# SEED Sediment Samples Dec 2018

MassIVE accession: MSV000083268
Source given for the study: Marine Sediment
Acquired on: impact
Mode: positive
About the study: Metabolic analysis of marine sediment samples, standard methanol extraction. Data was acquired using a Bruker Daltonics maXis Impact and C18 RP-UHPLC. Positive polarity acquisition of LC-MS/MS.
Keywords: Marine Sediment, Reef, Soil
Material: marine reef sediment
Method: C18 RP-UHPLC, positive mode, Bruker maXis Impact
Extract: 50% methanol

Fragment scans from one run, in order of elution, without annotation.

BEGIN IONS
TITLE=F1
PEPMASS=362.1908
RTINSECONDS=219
362.190 100
359.684 17
183.075 6
133.085 6
190.046 6
120.044 5
174.068 5
89.058 5
360.196 4
321.664 4
359.181 4
END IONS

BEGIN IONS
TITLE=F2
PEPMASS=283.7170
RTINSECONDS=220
114.090 100
209.164 14
96.080 13
115.094 8
113.107 8
227.175 7
END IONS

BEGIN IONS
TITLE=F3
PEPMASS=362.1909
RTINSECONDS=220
362.186 100
114.089 54
END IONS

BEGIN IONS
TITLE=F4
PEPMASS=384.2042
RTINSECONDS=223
384.204 100
89.058 8
177.109 6
233.072 5
133.087 5
145.019 5
207.049 5
189.043 4
381.694 4
381.192 2
END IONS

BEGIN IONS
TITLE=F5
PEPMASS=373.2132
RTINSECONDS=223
89.059 100
133.086 81
288.480 29
270.473 28
297.489 25
177.117 23
298.485 13
276.481 13
285.487 12
END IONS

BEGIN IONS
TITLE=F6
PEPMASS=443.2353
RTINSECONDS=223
443.233 100
440.729 27
440.227 13
89.057 8
393.207 7
133.085 6
251.080 5
406.217 5
317.153 5
305.160 4
437.230 4
279.119 4
441.228 4
418.207 4
END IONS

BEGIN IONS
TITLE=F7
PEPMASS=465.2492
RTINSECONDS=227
463.326 100
465.251 78
462.743 9
462.239 7
463.251 6
END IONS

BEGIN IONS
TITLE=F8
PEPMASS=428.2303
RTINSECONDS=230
428.230 100
177.113 9
425.226 9
425.724 8
403.708 7
89.063 6
137.058 6
359.246 5
END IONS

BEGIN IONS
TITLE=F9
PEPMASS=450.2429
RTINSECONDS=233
450.243 100
177.110 7
447.740 4
447.228 4
89.062 3
133.091 3
196.086 3
425.224 2
262.124 2
END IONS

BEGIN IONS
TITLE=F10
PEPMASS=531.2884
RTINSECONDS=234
531.288 100
528.276 7
528.786 5
437.224 2
529.274 2
481.259 2
133.084 2
187.094 2
177.113 2
305.152 1
493.259 1
494.271 1
393.206 1
405.202 1
END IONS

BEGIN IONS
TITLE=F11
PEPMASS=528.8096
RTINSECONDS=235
133.084 100
437.239 85
481.264 84
END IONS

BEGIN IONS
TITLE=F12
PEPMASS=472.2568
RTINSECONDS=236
472.256 100
177.112 8
469.242 8
133.085 5
191.983 3
END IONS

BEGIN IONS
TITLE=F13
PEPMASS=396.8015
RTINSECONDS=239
114.090 100
209.163 37
228.160 14
322.252 12
226.189 11
113.108 9
341.239 7
227.176 6
96.080 6
339.278 5
END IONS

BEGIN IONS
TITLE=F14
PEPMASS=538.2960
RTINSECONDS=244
538.294 100
535.286 5
END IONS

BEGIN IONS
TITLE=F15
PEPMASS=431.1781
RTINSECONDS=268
431.178 100
124.937 15
287.062 13
185.114 4
288.065 1
END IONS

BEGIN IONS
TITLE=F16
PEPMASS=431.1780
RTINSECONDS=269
431.178 100
124.937 21
287.063 11
185.114 5
288.064 1
142.947 1
END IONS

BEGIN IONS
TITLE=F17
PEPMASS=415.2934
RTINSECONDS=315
415.293 100
140.068 15
END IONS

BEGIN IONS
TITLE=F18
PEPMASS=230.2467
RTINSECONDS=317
230.247 100
212.236 18
124.086 5
148.084 5
END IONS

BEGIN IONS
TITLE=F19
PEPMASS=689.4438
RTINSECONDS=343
689.447 100
687.437 5
323.255 3
END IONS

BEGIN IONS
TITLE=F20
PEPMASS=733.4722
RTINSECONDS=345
733.473 100
323.259 14
731.457 10
164.920 5
END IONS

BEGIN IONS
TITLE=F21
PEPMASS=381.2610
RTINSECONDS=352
381.260 100
171.062 42
173.077 10
172.067 3
END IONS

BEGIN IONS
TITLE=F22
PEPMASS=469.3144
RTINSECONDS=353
469.314 100
259.115 54
171.061 8
261.128 7
260.116 6
173.079 4
467.294 2
END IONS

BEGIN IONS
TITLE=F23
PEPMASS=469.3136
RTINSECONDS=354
469.313 100
259.116 30
171.062 13
215.087 5
261.129 4
173.080 4
260.120 4
467.295 3
365.263 2
363.248 2
319.223 2
321.238 2
END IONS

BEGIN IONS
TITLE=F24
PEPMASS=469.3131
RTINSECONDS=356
469.313 100
259.114 57
215.088 14
260.119 7
261.129 6
171.061 6
216.089 3
217.103 3
173.077 2
END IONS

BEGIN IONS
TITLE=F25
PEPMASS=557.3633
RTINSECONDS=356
557.364 100
555.347 27
347.166 10
215.088 8
259.114 7
171.061 4
173.078 4
216.922 4
185.155 3
348.180 3
90.976 3
END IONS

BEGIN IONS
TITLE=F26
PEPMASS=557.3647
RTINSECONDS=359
557.365 100
555.348 41
303.136 7
259.115 3
347.166 3
END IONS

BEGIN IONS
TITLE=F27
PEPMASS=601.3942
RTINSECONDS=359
601.391 100
599.377 64
259.112 4
323.254 3
END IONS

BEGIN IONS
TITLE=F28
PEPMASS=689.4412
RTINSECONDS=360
689.443 100
687.431 70
128.953 4
END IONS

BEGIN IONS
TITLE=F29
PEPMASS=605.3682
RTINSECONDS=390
605.369 100
604.408 6
END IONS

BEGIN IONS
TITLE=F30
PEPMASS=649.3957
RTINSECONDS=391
649.395 100
307.263 9
226.953 8
646.886 6
646.382 5
200.952 5
583.359 5
647.379 5
END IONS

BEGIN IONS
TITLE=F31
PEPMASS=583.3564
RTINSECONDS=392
583.357 100
307.267 14
580.850 4
END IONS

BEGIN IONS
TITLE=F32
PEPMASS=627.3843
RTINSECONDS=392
627.380 100
624.034 41
542.029 7
307.260 7
625.035 5
216.921 5
624.876 4
133.085 4
END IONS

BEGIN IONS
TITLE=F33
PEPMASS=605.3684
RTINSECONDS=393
605.371 100
602.355 9
200.957 6
603.363 5
263.236 5
307.260 5
245.226 5
158.962 4
END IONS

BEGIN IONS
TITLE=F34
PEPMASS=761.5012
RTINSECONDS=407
761.503 100
226.950 2
759.483 1
758.474 1
308.268 1
END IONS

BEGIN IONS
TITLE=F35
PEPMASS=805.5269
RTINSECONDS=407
805.528 100
803.504 5
200.951 4
158.962 3
END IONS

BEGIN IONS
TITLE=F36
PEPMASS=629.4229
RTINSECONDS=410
629.424 100
626.387 2
627.385 2
END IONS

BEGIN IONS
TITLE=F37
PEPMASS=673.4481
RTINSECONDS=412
673.446 100
200.947 4
670.427 2
END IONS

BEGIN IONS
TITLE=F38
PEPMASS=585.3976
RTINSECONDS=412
585.396 100
519.314 7
227.199 5
128.951 4
519.814 4
END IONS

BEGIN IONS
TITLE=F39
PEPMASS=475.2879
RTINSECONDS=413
475.287 100
227.200 16
228.205 4
95.084 1
133.083 1
473.338 1
89.058 1
472.288 1
174.068 1
473.305 1
END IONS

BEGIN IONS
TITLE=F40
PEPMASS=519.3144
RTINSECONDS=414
519.312 100
227.199 10
228.203 5
453.285 5
517.375 4
409.246 3
END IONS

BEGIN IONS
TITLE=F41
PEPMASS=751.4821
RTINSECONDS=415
751.482 100
END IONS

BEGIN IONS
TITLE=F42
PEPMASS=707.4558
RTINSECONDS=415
707.456 100
END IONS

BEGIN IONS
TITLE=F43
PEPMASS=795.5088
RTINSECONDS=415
795.509 100
663.433 1
END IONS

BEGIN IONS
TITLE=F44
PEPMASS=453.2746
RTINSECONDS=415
453.271 100
227.197 19
275.109 17
228.199 8
END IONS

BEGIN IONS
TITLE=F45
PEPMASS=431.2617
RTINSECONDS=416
431.263 100
227.201 65
429.320 32
228.204 17
309.273 15
END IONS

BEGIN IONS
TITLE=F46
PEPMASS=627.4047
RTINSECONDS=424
627.408 100
624.030 22
625.040 6
158.964 4
226.953 4
216.921 3
128.951 3
END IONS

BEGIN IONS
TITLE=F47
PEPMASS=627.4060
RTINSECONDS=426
627.408 100
624.033 50
542.018 7
216.922 6
158.959 4
END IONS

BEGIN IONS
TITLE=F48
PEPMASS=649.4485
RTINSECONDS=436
649.449 100
80.946 5
END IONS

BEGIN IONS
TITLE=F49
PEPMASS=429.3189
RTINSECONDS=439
429.318 100
311.294 25
158.962 7
312.301 4
90.976 4
END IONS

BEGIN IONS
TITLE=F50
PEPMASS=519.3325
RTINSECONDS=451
519.332 100
516.327 4
517.334 3
END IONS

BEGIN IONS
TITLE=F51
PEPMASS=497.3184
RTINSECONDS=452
497.318 100
158.963 4
128.953 3
226.949 3
333.189 2
END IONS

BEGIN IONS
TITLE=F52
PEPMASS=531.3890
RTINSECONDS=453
529.334 100
531.387 64
497.817 15
200.954 12
497.319 8
158.961 6
149.098 5
END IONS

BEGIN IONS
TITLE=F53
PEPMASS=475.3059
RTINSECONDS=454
475.306 100
473.332 3
200.951 2
END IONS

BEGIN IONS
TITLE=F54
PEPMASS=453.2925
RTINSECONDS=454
453.293 100
451.307 4
177.110 2
END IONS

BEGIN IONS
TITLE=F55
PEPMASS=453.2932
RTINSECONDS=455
453.291 100
435.234 4
END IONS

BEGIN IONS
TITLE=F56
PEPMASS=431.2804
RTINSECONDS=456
431.280 100
158.962 10
90.976 9
311.296 6
312.293 4
END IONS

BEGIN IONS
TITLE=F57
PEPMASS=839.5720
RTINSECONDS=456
839.572 100
226.953 1
158.963 1
216.925 1
END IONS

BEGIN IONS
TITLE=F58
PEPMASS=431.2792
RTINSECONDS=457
431.279 100
158.963 40
90.977 14
END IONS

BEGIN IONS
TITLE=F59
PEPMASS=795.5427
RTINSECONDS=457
795.544 100
END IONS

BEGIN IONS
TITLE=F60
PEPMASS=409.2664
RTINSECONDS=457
409.269 100
80.949 42
END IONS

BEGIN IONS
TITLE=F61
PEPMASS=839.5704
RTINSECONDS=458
839.571 100
226.950 8
216.919 6
90.975 6
836.522 6
430.915 5
158.963 5
836.566 4
END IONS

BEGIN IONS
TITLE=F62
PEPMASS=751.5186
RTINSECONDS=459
751.518 100
226.952 1
END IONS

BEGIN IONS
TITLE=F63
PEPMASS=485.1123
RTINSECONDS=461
485.112 100
END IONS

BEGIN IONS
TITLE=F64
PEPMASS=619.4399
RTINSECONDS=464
619.439 100
540.006 8
558.016 3
477.988 3
475.997 2
393.970 2
413.980 1
415.970 1
455.989 1
331.952 1
541.009 1
351.957 1
END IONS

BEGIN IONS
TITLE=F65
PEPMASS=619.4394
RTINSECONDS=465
619.439 100
540.005 9
558.018 3
477.990 3
393.970 2
475.996 2
415.972 2
455.988 2
413.979 1
331.955 1
541.006 1
351.960 1
457.983 1
353.956 1
END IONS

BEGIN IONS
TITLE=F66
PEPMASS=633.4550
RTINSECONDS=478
633.454 100
226.951 13
158.962 6
307.260 6
353.267 5
END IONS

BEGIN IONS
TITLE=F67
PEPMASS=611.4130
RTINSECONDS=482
611.413 100
200.952 10
216.924 2
158.962 1
336.930 1
609.372 1
64.977 1
END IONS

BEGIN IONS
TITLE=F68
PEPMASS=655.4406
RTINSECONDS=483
655.440 100
200.949 11
140.069 4
END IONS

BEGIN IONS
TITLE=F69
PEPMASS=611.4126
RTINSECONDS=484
611.414 100
200.950 20
226.951 5
577.369 4
158.965 3
128.950 3
END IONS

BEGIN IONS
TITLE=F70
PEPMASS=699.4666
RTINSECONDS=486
699.464 100
226.951 16
158.964 6
529.334 4
135.003 3
END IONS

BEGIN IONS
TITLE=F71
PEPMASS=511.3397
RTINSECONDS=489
511.336 100
128.951 8
END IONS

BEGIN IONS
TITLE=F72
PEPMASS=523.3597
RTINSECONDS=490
523.361 100
489.819 17
489.322 13
200.948 6
490.324 5
END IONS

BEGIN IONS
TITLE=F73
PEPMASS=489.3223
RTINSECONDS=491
489.321 100
216.919 6
90.978 5
80.946 4
158.962 4
END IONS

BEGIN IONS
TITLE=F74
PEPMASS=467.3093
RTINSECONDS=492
467.309 100
467.807 57
END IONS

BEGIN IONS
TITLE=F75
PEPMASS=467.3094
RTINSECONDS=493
467.310 100
128.951 8
END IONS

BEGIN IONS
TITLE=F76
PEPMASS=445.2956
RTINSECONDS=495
445.295 100
158.965 12
128.953 11
443.338 10
END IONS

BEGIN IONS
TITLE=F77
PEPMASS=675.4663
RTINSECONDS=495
675.467 100
200.952 21
336.926 8
226.955 4
216.922 4
158.962 4
END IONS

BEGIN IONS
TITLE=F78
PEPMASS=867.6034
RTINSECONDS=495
867.604 100
200.950 8
226.950 6
158.962 6
394.894 4
90.977 4
556.877 3
END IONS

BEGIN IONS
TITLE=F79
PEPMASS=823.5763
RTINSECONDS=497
823.578 100
301.212 2
90.975 1
END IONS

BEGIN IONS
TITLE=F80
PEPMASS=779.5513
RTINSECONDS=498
779.549 100
301.210 1
226.948 1
200.952 1
309.275 1
158.959 1
368.891 1
END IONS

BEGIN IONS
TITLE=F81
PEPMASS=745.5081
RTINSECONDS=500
745.507 100
200.951 3
336.929 1
226.951 1
216.920 1
END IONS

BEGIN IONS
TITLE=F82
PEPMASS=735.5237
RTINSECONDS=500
735.524 100
200.951 1
226.950 1
158.962 1
309.273 1
END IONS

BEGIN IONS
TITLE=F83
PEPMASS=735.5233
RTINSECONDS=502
735.521 100
158.965 11
200.951 10
216.923 7
394.889 5
END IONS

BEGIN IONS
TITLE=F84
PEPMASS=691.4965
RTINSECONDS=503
691.497 100
226.950 9
216.924 3
688.451 2
158.963 2
90.974 1
200.950 1
END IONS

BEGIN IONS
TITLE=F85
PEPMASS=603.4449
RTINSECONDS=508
603.445 100
200.950 11
601.426 5
226.956 5
216.919 3
158.961 3
END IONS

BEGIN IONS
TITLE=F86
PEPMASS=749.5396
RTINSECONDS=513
749.539 100
216.921 8
200.952 5
226.952 5
158.964 4
352.897 2
140.067 2
225.187 2
END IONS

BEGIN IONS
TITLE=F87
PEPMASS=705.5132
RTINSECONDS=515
705.514 100
226.950 17
158.963 6
200.949 3
362.920 3
216.920 3
90.977 2
310.924 2
END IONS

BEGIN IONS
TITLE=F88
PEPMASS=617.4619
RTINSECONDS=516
617.461 100
540.008 15
477.987 7
558.019 6
455.992 4
475.995 3
393.970 3
413.976 3
351.956 2
415.972 2
331.952 2
395.965 1
216.925 1
269.939 1
END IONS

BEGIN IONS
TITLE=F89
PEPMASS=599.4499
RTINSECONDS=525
599.450 100
200.952 26
597.433 14
312.320 6
596.602 5
226.951 4
597.607 3
158.963 3
END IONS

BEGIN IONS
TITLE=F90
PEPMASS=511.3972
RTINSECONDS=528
511.399 100
256.262 16
184.890 12
283.265 10
481.328 6
284.841 5
END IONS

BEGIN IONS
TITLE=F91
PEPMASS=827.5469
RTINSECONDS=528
827.546 100
226.952 14
352.904 7
158.960 6
216.923 4
556.880 4
200.951 4
420.884 4
252.877 3
362.928 3
354.895 2
218.924 2
END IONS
